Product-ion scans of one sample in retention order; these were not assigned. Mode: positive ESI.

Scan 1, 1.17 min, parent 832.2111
data = {137.0458: 100, 152.0575: 68, 564.1386: 68, 284.1006: 65, 327.0045: 46, 269.0920: 42, 459.0477: 37, 564.6231: 35, 345.0134: 34, 323.0044: 27, 563.6612: 25, 344.0544: 23, 537.1757: 20, 138.0485: 19, 565.1357: 19, 298.0687: 18, 591.0884: 16, 329.0387: 16, 430.0905: 15, 159.0154: 13, 343.0226: 13, 423.7515: 12, 567.1825: 12, 592.0828: 12, 593.0649: 12, 270.0782: 11, 328.0009: 11, 423.0412: 11, 208.9721: 11, 796.5850: 11, 346.0197: 10, 561.1414: 10, 199.0660: 10, 335.9890: 10, 559.1544: 10, 609.0980: 9}

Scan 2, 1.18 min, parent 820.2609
data = {152.0575: 100, 284.1003: 58, 137.0468: 23, 552.1725: 17, 285.1025: 12, 553.1805: 7, 269.0886: 5, 689.6985: 4, 356.0793: 4, 556.6416: 3}

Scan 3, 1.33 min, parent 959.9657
data = {959.9639: 100, 957.9844: 15, 709.9401: 12, 905.0217: 12, 922.0165: 12, 284.0984: 11, 250.0900: 9, 346.9784: 9, 381.8902: 9, 384.1069: 9, 409.0353: 9, 278.0211: 8, 581.9113: 8, 697.9152: 8, 732.0179: 8, 924.9576: 8, 713.9842: 8, 825.9914: 8, 556.6765: 7, 735.0909: 7, 828.9270: 7, 958.0439: 7, 725.6759: 7, 457.1318: 7, 644.9330: 7, 685.9680: 7, 691.9406: 7, 695.7770: 7, 849.9474: 7, 152.0615: 6, 380.9325: 6, 501.8969: 6, 411.9384: 6, 812.6342: 5, 182.8936: 5, 384.2000: 5}

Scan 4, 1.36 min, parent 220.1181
data = {220.1168: 100, 90.0569: 20, 132.1010: 12, 98.9750: 10, 148.0075: 9, 86.9740: 8, 174.1126: 8, 195.0189: 8, 118.9744: 8, 154.0863: 7, 202.1053: 7, 156.9807: 7, 178.0079: 7, 184.0992: 6, 112.9788: 6, 116.0335: 6, 125.0794: 6, 146.0134: 6, 98.0224: 6, 160.0986: 6, 177.0070: 6, 153.0076: 5, 173.9590: 5, 208.1272: 5, 116.9859: 5, 174.9890: 5, 183.0168: 5, 150.9718: 4, 200.0215: 2}

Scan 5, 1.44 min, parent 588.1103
data = {136.0610: 100, 588.1074: 59, 428.0417: 23, 542.0680: 22, 348.0693: 21, 524.0510: 13, 232.0852: 7, 137.0592: 5, 170.0577: 5, 152.9959: 5, 419.9494: 5, 444.0192: 4, 563.1563: 4, 151.0529: 4, 330.0477: 4, 383.9179: 4, 152.0530: 4, 190.0649: 4, 119.0329: 4, 488.9972: 4, 249.0435: 4, 324.0037: 4, 430.0406: 4, 546.0143: 4, 586.0997: 4, 276.0564: 4, 331.0542: 4, 349.0668: 4, 248.0714: 3, 319.0000: 3, 500.9255: 3, 527.9678: 3, 206.0234: 3, 295.9931: 3, 466.8699: 3, 551.9048: 3}

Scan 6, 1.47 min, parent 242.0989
data = {173.9877: 100, 199.0235: 43, 158.0804: 42, 122.0655: 36, 210.9471: 36, 197.0003: 33, 150.9689: 31, 127.0463: 30, 115.0362: 28, 171.9919: 25, 81.0334: 24, 156.9689: 24, 155.9702: 20, 177.0027: 20, 195.0153: 20, 155.9420: 15}

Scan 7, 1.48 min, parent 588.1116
data = {136.0621: 100, 588.1068: 59, 428.0385: 35, 524.0558: 16, 348.0697: 12, 542.0638: 10, 97.0314: 5, 444.0318: 4, 119.0328: 4, 137.0637: 4, 468.0958: 3, 550.8923: 3, 232.0773: 3, 460.7768: 3}

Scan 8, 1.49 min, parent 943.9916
data = {943.9910: 100, 772.9386: 10, 813.4139: 9, 618.3679: 8, 664.0430: 7, 796.4521: 7, 597.9549: 7, 753.9502: 7, 210.9635: 6, 480.5160: 6, 788.4630: 6, 132.9876: 6, 298.1471: 6, 615.8471: 6, 652.8141: 6, 740.4265: 6, 112.0139: 6, 242.0738: 6, 252.0476: 6, 643.8765: 6, 812.7611: 6, 897.0428: 6, 612.3612: 6, 353.4386: 5, 446.1396: 5, 484.8591: 5, 895.5429: 5, 278.1308: 5, 373.8825: 5, 939.9568: 5, 830.0432: 4, 851.0735: 4, 890.6551: 4, 942.0378: 4, 524.0572: 4, 822.7689: 4}

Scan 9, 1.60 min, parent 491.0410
data = {464.0796: 100, 252.0725: 75, 137.0465: 28, 465.0904: 20, 403.9616: 13, 240.1325: 13, 136.0598: 12, 162.0778: 10, 234.0104: 10, 269.0869: 10, 323.9992: 10, 192.0548: 9, 238.1181: 9, 476.2332: 9, 488.9697: 9, 479.2682: 9, 81.0262: 8, 339.9603: 8, 413.2452: 8, 489.0779: 8, 138.0430: 8, 484.0003: 8, 359.1510: 8, 412.2890: 8, 402.0102: 8, 489.2245: 7, 234.0686: 7, 259.0650: 7, 487.0736: 7, 223.9951: 7, 243.1013: 7, 406.8434: 7, 488.7437: 7, 188.0599: 6, 244.0020: 6, 330.0291: 6}

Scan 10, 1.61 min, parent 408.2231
data = {408.2216: 100, 129.1031: 20, 402.2192: 17, 277.1565: 16, 255.1479: 15, 136.0629: 8, 84.0428: 8, 187.1092: 8, 325.6843: 8, 216.0954: 7, 311.6819: 7, 130.1051: 7, 325.1696: 7, 171.1095: 6, 185.0925: 6, 310.0854: 6, 406.1953: 5, 254.1641: 5, 158.0871: 5, 352.2076: 5, 405.9050: 5, 135.0559: 5, 263.1674: 5, 261.1527: 5, 383.6786: 5, 178.0625: 5, 212.1478: 5, 241.9921: 5, 277.0941: 5, 405.7027: 4, 251.1027: 4, 302.6805: 4, 317.1832: 4}

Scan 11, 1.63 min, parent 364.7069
data = {364.7086: 100, 308.1817: 9, 129.1001: 8, 356.2031: 7, 114.0534: 7, 84.0812: 6, 136.0662: 5, 256.1507: 5, 185.0981: 5, 105.0644: 5, 292.0458: 4, 86.0589: 4, 116.0754: 4, 339.9658: 4, 214.0948: 4, 268.1810: 4, 241.1472: 3, 137.0640: 3, 155.0782: 3, 310.1838: 3, 317.7592: 3, 362.6953: 3, 126.0565: 3, 186.1266: 3, 362.4251: 3, 170.0954: 3, 319.1789: 3, 362.4006: 3, 362.3612: 3, 263.1594: 3, 355.7064: 3, 341.2089: 3, 345.9473: 3}

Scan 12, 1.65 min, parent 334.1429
data = {334.1448: 100, 247.1109: 58, 157.0987: 35, 185.0950: 32, 250.0972: 12, 84.0468: 9, 150.0577: 8, 186.1003: 6, 185.1375: 6, 189.1218: 6, 179.0492: 6, 102.0541: 6, 332.1693: 6, 248.1128: 5, 317.1282: 5, 226.0149: 5, 249.1128: 5, 292.0468: 5, 233.1125: 5, 316.1439: 5, 104.0529: 5, 130.0528: 5, 75.0123: 4, 214.1249: 4, 84.0785: 4, 329.1412: 4, 328.8547: 4, 239.0651: 4, 277.1759: 4, 227.1116: 4, 325.2192: 4, 126.0257: 3, 175.1208: 3, 291.1866: 3, 326.1855: 3, 111.0718: 3}

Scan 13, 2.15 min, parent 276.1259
data = {276.1284: 100, 122.0273: 35, 154.1188: 18, 242.1223: 17, 76.0231: 14, 156.1105: 13, 84.0433: 13, 85.9980: 11, 86.1000: 11, 149.0967: 9, 189.9937: 9, 213.1131: 9, 173.9822: 9, 217.0325: 8, 271.0796: 8, 209.0938: 7, 178.0934: 7, 227.0708: 7, 157.1198: 6, 214.0460: 6, 205.0847: 6}

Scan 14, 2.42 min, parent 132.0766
data = {86.0951: 100, 132.0727: 52, 113.9650: 41, 121.9632: 20, 113.0273: 18, 129.0315: 15, 90.0530: 11, 112.0187: 5}

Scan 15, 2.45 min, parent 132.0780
data = {132.0752: 100, 91.0521: 54, 113.9633: 36, 89.0608: 32, 121.9705: 28, 117.0619: 20, 90.9499: 18, 86.0927: 16, 105.0688: 13}

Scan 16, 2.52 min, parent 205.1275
data = {205.1302: 100, 178.1176: 13, 146.0604: 10, 127.1023: 5}

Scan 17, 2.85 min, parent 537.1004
data = {136.0607: 100, 508.0028: 54, 537.0950: 53, 293.0983: 25, 428.0387: 25, 498.2746: 15, 177.0332: 13, 240.9911: 12, 279.0672: 12, 464.1313: 12, 389.0758: 11, 176.0638: 11, 188.0920: 11, 231.0961: 11, 308.0856: 11, 335.0899: 11, 165.1002: 11, 184.0837: 10, 472.5764: 10, 363.6944: 9, 398.9017: 9, 493.2964: 9, 241.2227: 9, 287.0727: 9, 421.0513: 8, 426.1000: 8, 492.1523: 8, 404.1381: 7, 98.0588: 7, 131.0489: 7, 230.9764: 7, 243.1310: 7, 290.1678: 7, 300.9272: 7, 305.6713: 7, 341.0945: 7}

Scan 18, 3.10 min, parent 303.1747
data = {303.1726: 100, 286.1432: 36, 200.1480: 25, 142.1606: 20, 266.9681: 17, 301.2137: 15, 162.0241: 10, 84.0874: 9, 189.1596: 9, 278.9243: 9, 295.8649: 8, 159.0803: 8, 211.9441: 8, 169.0168: 7, 198.1506: 7, 231.1734: 7, 286.0497: 7, 290.9681: 7, 122.9162: 7, 198.1281: 7, 226.9279: 7, 129.0494: 6, 233.1358: 6}

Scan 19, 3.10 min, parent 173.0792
data = {173.0802: 100, 132.0973: 11, 149.9639: 11, 116.1082: 10, 155.9751: 9, 125.9678: 8, 116.0720: 7, 131.9482: 7, 149.0114: 7, 149.9404: 7, 150.8981: 7}

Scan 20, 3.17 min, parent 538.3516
data = {136.0600: 100, 184.0742: 90, 520.3390: 56, 508.0050: 26, 437.1568: 19, 104.1114: 15, 521.3544: 15, 125.0046: 14, 510.0036: 12, 391.7056: 11, 84.0814: 11, 271.8116: 11, 522.2803: 11, 290.0466: 10, 410.0173: 10, 507.5074: 10, 97.0303: 10, 131.0459: 10, 154.0172: 10, 157.0412: 10, 176.9856: 9, 438.1530: 9, 130.0529: 9, 517.1104: 9, 176.0584: 9, 275.1167: 9, 518.3229: 9, 261.0332: 8, 293.0509: 8, 388.9633: 8, 479.2294: 8, 511.7433: 8, 185.0733: 8, 191.0480: 8, 196.9621: 8, 264.0612: 8}

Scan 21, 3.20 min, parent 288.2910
data = {288.2880: 100, 106.0842: 13, 200.9918: 9, 228.9803: 7, 88.0791: 6, 143.9706: 5, 164.1523: 5, 203.0812: 5, 286.3151: 5, 222.8956: 5, 254.9482: 5, 271.2273: 5, 180.9578: 4, 241.9942: 4, 243.1253: 4, 229.2163: 3, 268.8633: 3, 189.1428: 3, 217.1913: 3}

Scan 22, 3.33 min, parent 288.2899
data = {288.2879: 100, 270.2797: 19, 131.0757: 17, 119.0856: 15, 224.9027: 15, 244.2778: 13, 217.0976: 12, 244.9777: 11, 211.9415: 11, 179.0504: 10, 234.8985: 10, 108.9056: 10, 226.2508: 10, 217.9305: 8, 133.0361: 7, 236.8937: 5}

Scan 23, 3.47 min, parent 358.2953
data = {358.2977: 100, 85.0311: 27, 197.1833: 20, 339.3225: 8, 97.0285: 8, 299.2156: 8, 119.0481: 7, 326.3717: 7, 163.1495: 7, 300.2255: 7, 356.1861: 6, 119.0827: 6, 190.0415: 6, 266.9534: 6, 137.0569: 6, 127.0833: 6, 189.1681: 6, 229.1277: 6, 239.1576: 5, 252.0606: 5, 311.0105: 5, 356.6813: 5, 171.1152: 5, 355.2283: 5, 83.0505: 4, 295.8731: 4, 188.1174: 3, 260.9746: 3, 235.0437: 3}

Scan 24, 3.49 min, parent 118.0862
data = {118.0871: 100, 117.0696: 24, 116.9729: 23, 117.9603: 9, 117.9888: 8, 117.8385: 7, 118.1242: 7}

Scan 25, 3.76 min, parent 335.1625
data = {335.1582: 100, 143.1235: 15, 261.1362: 14, 229.1925: 12, 230.1664: 12, 166.1350: 11, 152.0567: 11, 147.0583: 10, 203.1290: 10, 220.8846: 10, 236.8701: 10, 212.9883: 9, 233.9471: 9, 333.1783: 9, 118.9217: 9, 292.0289: 9, 215.1646: 8, 231.1037: 7, 147.1037: 7, 319.2792: 7, 147.8450: 6, 179.2231: 6, 292.1567: 6}

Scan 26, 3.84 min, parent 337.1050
data = {337.1093: 100, 335.1637: 54, 300.8991: 13, 301.1280: 12, 171.1409: 11, 251.9265: 11, 156.0929: 11, 249.0133: 11, 256.8850: 9, 152.0545: 9, 184.1532: 9, 174.1173: 8, 287.1985: 8, 291.9288: 8, 191.0308: 7, 191.0636: 7, 321.1560: 7, 203.0107: 6, 249.0644: 6, 301.2115: 6, 203.0648: 4, 154.0147: 4}

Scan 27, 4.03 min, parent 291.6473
data = {240.0985: 100, 81.0710: 43, 181.0269: 38, 136.9325: 35, 203.0603: 33, 208.8544: 33, 245.1460: 32, 274.0899: 30, 147.1183: 29, 91.0542: 28, 140.9849: 28, 174.9394: 28, 277.9212: 28, 283.1010: 28, 118.9245: 27, 153.9920: 26, 161.0974: 26, 201.0442: 26, 105.1111: 22, 172.9479: 21, 177.9857: 21, 227.8885: 21, 267.9445: 20, 192.9561: 19, 210.9464: 19, 186.9268: 18, 190.9629: 18, 205.9315: 13}

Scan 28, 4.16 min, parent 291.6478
data = {184.0683: 100, 228.9818: 87, 119.0862: 65, 240.1051: 56, 168.0490: 53, 282.9839: 50, 104.1079: 49, 175.1022: 49, 123.1185: 47, 167.0435: 46, 249.8701: 46, 227.0573: 44, 255.9396: 44, 162.9462: 43, 267.1157: 43, 112.9894: 41, 136.0619: 41, 107.0824: 38, 198.9656: 38, 142.0144: 35, 208.9623: 34, 283.1451: 34, 115.9497: 32, 86.0937: 29, 118.9231: 29, 124.9989: 29, 127.0466: 29, 236.9445: 29, 166.0641: 28, 199.9955: 28, 224.1240: 28, 254.9954: 26}

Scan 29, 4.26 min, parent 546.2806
data = {184.0738: 100, 544.3421: 77, 546.2859: 26, 361.2744: 17, 104.1072: 15, 125.0024: 8, 269.2253: 7, 528.2558: 5, 441.2346: 5, 526.3279: 5, 288.2393: 5, 374.2660: 5, 117.0675: 5, 185.0791: 5, 260.0534: 4, 98.9819: 4, 106.0471: 4, 287.2334: 4, 88.0396: 3, 148.1316: 3, 341.3009: 3, 529.2728: 3, 149.0965: 3, 362.2742: 3}

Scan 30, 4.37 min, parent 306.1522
data = {113.0590: 100, 277.1576: 77, 240.0924: 65, 104.1143: 61, 86.1003: 56, 306.1543: 56, 131.0067: 51, 256.0237: 51, 172.9994: 49, 125.1305: 48, 130.8821: 48, 268.1450: 48, 297.1584: 48, 286.1586: 46, 185.0713: 44, 259.1530: 42, 124.9965: 41, 167.0397: 41, 198.9731: 39, 170.9885: 38, 268.2650: 37, 85.1038: 35, 229.1033: 35, 88.0370: 34, 189.0047: 34, 215.1840: 34, 252.9724: 34, 285.8988: 34, 136.9288: 32, 167.0296: 32, 199.9371: 32, 287.0121: 32, 296.0571: 32, 241.0790: 31, 258.1906: 31, 217.0492: 30}

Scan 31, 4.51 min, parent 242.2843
data = {242.2864: 100, 189.9887: 12, 131.0025: 9, 158.0132: 7, 192.9060: 6, 107.0555: 4}

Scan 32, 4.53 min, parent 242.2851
data = {242.2874: 100, 194.9257: 13, 227.1213: 12, 125.9801: 12, 236.8716: 11, 121.0563: 8, 85.1006: 8, 199.0860: 7, 209.1928: 6, 99.1145: 5, 212.9404: 4}

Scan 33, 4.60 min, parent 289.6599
data = {240.0975: 100, 184.0711: 79, 256.0013: 56, 104.1058: 33, 167.0413: 30, 180.9561: 27, 239.9902: 21, 272.9860: 20, 200.9251: 20, 252.9510: 19, 86.0928: 19, 125.0009: 18, 121.0992: 18, 259.0176: 18, 274.0346: 17, 270.9597: 17, 224.0028: 16, 93.0736: 16, 199.9352: 16, 176.9882: 15, 215.0357: 15, 247.0868: 15, 260.1286: 14, 83.0804: 13, 95.0846: 13, 213.0540: 13, 247.9477: 13, 280.1263: 13, 169.0006: 13, 233.0690: 13, 122.9924: 12, 134.9912: 12, 243.0713: 12, 269.1122: 12, 270.1079: 12, 241.1049: 12}

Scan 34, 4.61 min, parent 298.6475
data = {184.0723: 100, 290.1728: 95, 240.0915: 53, 240.7489: 47, 124.9998: 46, 289.0602: 37, 280.1719: 34, 283.1784: 31, 280.8968: 30, 162.9501: 29, 181.9665: 28, 172.9525: 27, 83.0834: 26, 280.8082: 26, 95.0877: 25, 228.9697: 25, 263.2337: 25, 263.1265: 23, 169.0136: 21, 216.1204: 21, 288.1397: 21, 252.8891: 20, 297.1402: 20, 180.9583: 19, 245.1171: 16, 192.9556: 15}

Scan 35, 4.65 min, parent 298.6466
data = {290.1533: 100, 184.0727: 75, 281.1616: 69, 190.8762: 47, 216.9847: 44, 159.0432: 41, 248.2207: 30, 180.9513: 29, 161.0993: 25, 131.0021: 24, 254.9980: 24, 281.1924: 24, 167.1458: 23, 206.1973: 23, 249.1412: 23, 276.0214: 23, 158.0380: 22, 124.9988: 21, 271.9218: 21, 119.0274: 20, 296.0550: 20, 83.0247: 19, 190.9656: 19, 269.2448: 18, 186.1505: 17, 246.9917: 16, 244.0249: 15, 280.7600: 11}

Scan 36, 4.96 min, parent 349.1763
data = {349.1777: 100, 279.2384: 26, 305.9611: 23, 142.0269: 20, 137.0516: 16, 143.0926: 15, 287.9342: 15, 81.0711: 14, 287.9623: 13, 198.1459: 13, 136.0612: 12, 245.1337: 11, 254.8662: 11, 313.1694: 11, 152.0554: 11, 196.9058: 11, 270.0434: 11, 230.9288: 11, 329.9533: 11, 163.1098: 10, 174.9005: 9, 260.8406: 9, 173.8920: 9, 256.0261: 9, 269.0448: 8, 290.9238: 8, 347.1728: 8, 128.0404: 8, 170.8721: 8, 316.8693: 8, 332.1357: 8, 292.8437: 7, 216.9276: 6, 236.0663: 6, 224.0540: 6, 269.9120: 6}

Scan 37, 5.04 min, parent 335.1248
data = {335.1218: 100, 230.9523: 10, 318.8904: 10, 297.1677: 9, 151.0667: 8, 194.0383: 7, 136.0493: 7, 222.9379: 7, 228.1169: 7, 280.0743: 7, 280.8972: 6, 184.9879: 6, 152.0610: 5, 227.1932: 5, 220.1816: 4, 260.0677: 4, 206.9159: 4, 291.1338: 4}

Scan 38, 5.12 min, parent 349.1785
data = {349.1821: 100, 136.0636: 13, 330.3653: 11, 228.9811: 10, 133.0867: 9, 347.2478: 9, 314.7614: 9, 167.1439: 9, 212.8976: 8, 218.8892: 8, 228.2040: 8, 232.0265: 8, 324.9174: 8, 236.8986: 8, 247.1756: 8, 131.1047: 7, 174.9753: 7, 230.9274: 7, 330.8488: 7, 236.8588: 7, 312.0028: 7, 151.0505: 6, 252.8566: 6, 271.9989: 6, 305.0347: 4}

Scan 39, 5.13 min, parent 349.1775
data = {349.1773: 100, 83.0894: 12, 256.9174: 12, 136.0500: 11, 333.3148: 10, 140.8799: 9, 216.8960: 9, 282.9572: 9, 330.9376: 9, 281.0858: 8, 299.7138: 8, 184.0418: 8, 227.1935: 8, 251.0884: 8, 249.1543: 7, 255.0450: 7, 335.2774: 7, 266.9086: 7, 267.2595: 7, 338.0363: 7, 274.8880: 4, 310.8965: 4}

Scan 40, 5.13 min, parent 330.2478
data = {330.2430: 100, 284.2433: 21, 184.0711: 17, 226.2517: 17, 270.9947: 14, 328.1623: 13, 313.2109: 12, 97.1030: 10, 136.1179: 10, 272.8748: 9, 241.2010: 9, 247.9185: 9, 223.0708: 8, 240.1018: 8, 228.8104: 8, 230.9315: 7, 305.0321: 7, 173.1305: 7, 208.1124: 7, 210.9187: 7, 227.2543: 7, 306.9326: 7, 131.0785: 7, 328.2373: 6, 136.0644: 5}

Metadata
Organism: Mus musculus
Mass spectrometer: maXis
Study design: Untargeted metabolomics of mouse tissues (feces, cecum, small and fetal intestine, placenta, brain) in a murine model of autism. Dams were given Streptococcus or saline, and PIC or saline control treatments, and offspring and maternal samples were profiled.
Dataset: CalTech murine model autism study
